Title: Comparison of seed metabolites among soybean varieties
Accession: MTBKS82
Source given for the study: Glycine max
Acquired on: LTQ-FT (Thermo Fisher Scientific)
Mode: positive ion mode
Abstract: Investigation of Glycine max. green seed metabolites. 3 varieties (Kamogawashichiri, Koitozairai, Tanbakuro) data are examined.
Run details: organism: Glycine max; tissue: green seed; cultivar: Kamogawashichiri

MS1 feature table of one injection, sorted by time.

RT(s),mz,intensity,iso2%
1645,266.232,2.2e3,-
1645,551.854,1.5e3,-
1645,496.298,9.3e2,-
1648,497.353,2.6e3,-
1648,541.282,1.5e3,-
1648,626.280,1.4e3,-
1648,715.556,1.3e3,-
1648,482.331,1.2e3,-
1648,1087.615,1.2e3,-
1648,1102.828,9.7e2,-
1652,1262.104,4.7e3,-
1652,727.845,4.2e3,-
1652,496.306,3.8e3,-
1652,496.315,3.8e3,-
1652,496.351,2.9e3,-
1652,1262.610,2.8e3,-
1652,496.329,2.5e3,-
1652,496.366,1.7e3,-
1655,977.524,4.9e3,-
1655,331.102,3.9e3,-
1655,719.869,3.1e3,-
1655,1494.587,1.9e3,-
1655,1102.620,1.6e3,-
1655,359.662,1.3e3,-
1657,719.296,5.1e3,-
1657,1446.178,3.1e3,-
1657,504.172,2.6e3,-
1657,975.422,1.9e3,-
1657,198.185,1.5e3,-
1660,1438.923,5.5e3,-
1660,1437.371,4.2e3,-
1660,1437.447,3.8e3,-
1660,719.045,2.3e3,-
1660,1439.455,2.0e3,-
1662,719.852,4.7e3,-
1662,718.796,2.8e3,-
1662,975.554,2.5e3,-
1662,719.063,2.4e3,-
1662,496.358,2.4e3,-
1662,1102.750,2.2e3,-
1662,718.813,1.8e3,-
1662,975.585,1.7e3,-
1665,1107.561,6.0e3,34
1665,719.367,4.8e3,-
1665,975.453,3.7e3,-
1665,524.363,2.6e3,-
1665,719.259,2.5e3,-
1665,719.278,2.1e3,-
1665,976.495,1.9e3,-
1665,359.657,1.9e3,-
1665,525.380,1.6e3,-
1665,497.361,1.5e3,-
1665,359.908,1.3e3,-
1667,496.323,5.4e3,-
1667,810.898,1.4e3,-
1667,248.668,9.3e2,-
1672,379.046,8.1e2,-
1675,1113.549,6.2e3,-
1675,376.019,2.5e3,-
1675,1101.747,2.3e3,-
1675,1102.789,1.8e3,-
1675,248.166,1.1e3,-
1675,810.488,9.2e2,-
1677,1055.623,1.1e3,-
1679,1239.103,2.4e3,-
1679,1118.779,2.0e3,-
1679,380.027,1.3e3,-
1685,711.299,5.3e3,-
1685,711.369,3.8e3,-
1685,1091.565,3.5e3,-
1685,711.855,3.1e3,-
1685,1414.595,2.5e3,-
1685,959.460,2.0e3,-
1685,524.352,2.0e3,-
1685,498.347,1.3e3,-
1685,1421.389,1.1e3,-
1687,945.507,4.9e3,-
1687,813.463,4.3e3,-
1687,376.019,2.5e3,-
1687,941.383,2.2e3,-
1687,959.556,1.8e3,-
1690,478.135,2.0e3,-
1690,380.022,1.7e3,-
1690,1104.709,1.5e3,-
1690,811.925,1.4e3,-
1690,189.015,9.7e2,-
1692,1103.753,9.4e2,-
1695,1084.590,5.6e3,-
1695,1101.578,1.7e3,-
1697,1124.680,2.4e3,-
1697,1119.692,2.2e3,-
1697,609.229,1.8e3,-
1700,1103.575,1.9e3,-
1700,379.032,7.6e2,-
1702,525.374,3.2e3,-
1702,524.363,2.8e3,-
1702,304.634,1.9e3,-
1702,1118.641,1.6e3,-
1702,810.827,1.5e3,-
1702,626.281,1.4e3,-
1702,1118.854,1.1e3,-
1705,1373.584,3.4e3,-
1705,687.776,2.1e3,-
1708,1099.583,2.1e3,-
1708,376.019,2.0e3,-
1708,810.461,1.6e3,-
1708,1363.658,1.2e3,-
1708,198.184,9.4e2,-
1708,609.321,8.3e2,-
1710,1125.686,1.3e3,-
1710,607.266,1.1e3,-
1710,405.197,1.1e3,-
1710,482.335,7.8e2,-
1713,1139.654,6.1e3,30
1713,482.324,4.2e3,-
1713,469.354,2.6e3,-
1713,1132.743,1.8e3,-
1713,482.329,1.4e3,-
1715,1123.677,3.2e3,-
1715,524.400,1.2e3,-
1718,939.495,6.6e3,-
1718,637.315,3.8e3,-
1718,376.032,1.9e3,-
1721,929.510,6.0e3,-
1721,1101.785,2.3e3,-
1723,376.019,2.1e3,-
1723,224.186,1.5e3,-
1723,198.186,1.1e3,-
1723,379.044,8.6e2,-
1726,1087.537,5.4e3,-
1726,1031.544,4.0e3,-
1726,811.919,2.8e3,-
1726,380.042,9.9e2,-
1729,943.528,5.9e3,-
1729,1087.654,3.6e3,-
1729,810.348,1.2e3,-
1729,610.233,9.8e2,-
1729,610.309,9.0e2,-
1731,524.391,2.8e3,-
1731,524.342,1.1e3,-
1731,262.186,9.1e2,-
1734,540.613,3.3e3,-
1734,524.363,2.8e3,-
1734,1084.509,2.8e3,-
1734,391.286,1.4e3,-
1737,382.029,1.7e3,-
1737,1119.781,1.5e3,-
1737,611.287,1.5e3,-
1737,496.351,1.0e3,-
1739,266.233,1.9e3,-
1739,1102.553,1.6e3,-
1739,188.018,1.2e3,-
1742,1262.622,6.8e3,-
1742,686.816,6.8e3,-
1742,1246.493,3.3e3,-
1742,633.402,2.8e3,-
1742,783.454,2.6e3,-
1742,380.026,1.0e3,-
1742,610.299,8.6e2,-
1745,378.016,2.8e3,-
1745,376.053,1.0e3,-
1747,376.018,2.4e3,-
1747,249.206,1.8e3,-
1750,1293.135,3.1e3,-
1750,638.335,3.0e3,-
1750,646.817,2.8e3,-
1750,813.419,2.5e3,-
1750,1494.557,2.0e3,-
1750,813.490,1.9e3,-
1750,1293.632,1.8e3,-
1750,609.268,1.8e3,-
1750,482.330,1.3e3,-
1750,945.480,1.3e3,-
1750,378.050,1.1e3,-
1752,1284.120,6.9e3,-
1752,1275.883,5.8e3,-
1752,1277.004,5.2e3,-
1752,1275.844,4.3e3,-
1752,637.776,3.9e3,-
1752,637.790,3.3e3,-
1752,637.805,3.1e3,-
1752,1276.787,3.1e3,-
1752,1276.882,2.9e3,-
1752,1277.389,2.9e3,-
1752,638.041,2.3e3,-
1752,331.103,2.1e3,-
1752,638.027,2.0e3,-
1752,638.250,1.8e3,-
1752,1275.284,1.7e3,-
1752,638.237,1.6e3,-
1752,638.225,1.2e3,-
1755,638.322,4.6e3,-
1755,504.172,2.6e3,-
1755,524.363,2.5e3,-
1758,198.185,1.1e3,-
1760,1104.704,1.2e3,-
1763,304.640,1.7e3,-
1763,1101.550,1.5e3,-
1763,810.827,1.2e3,-
1766,625.276,5.4e3,-
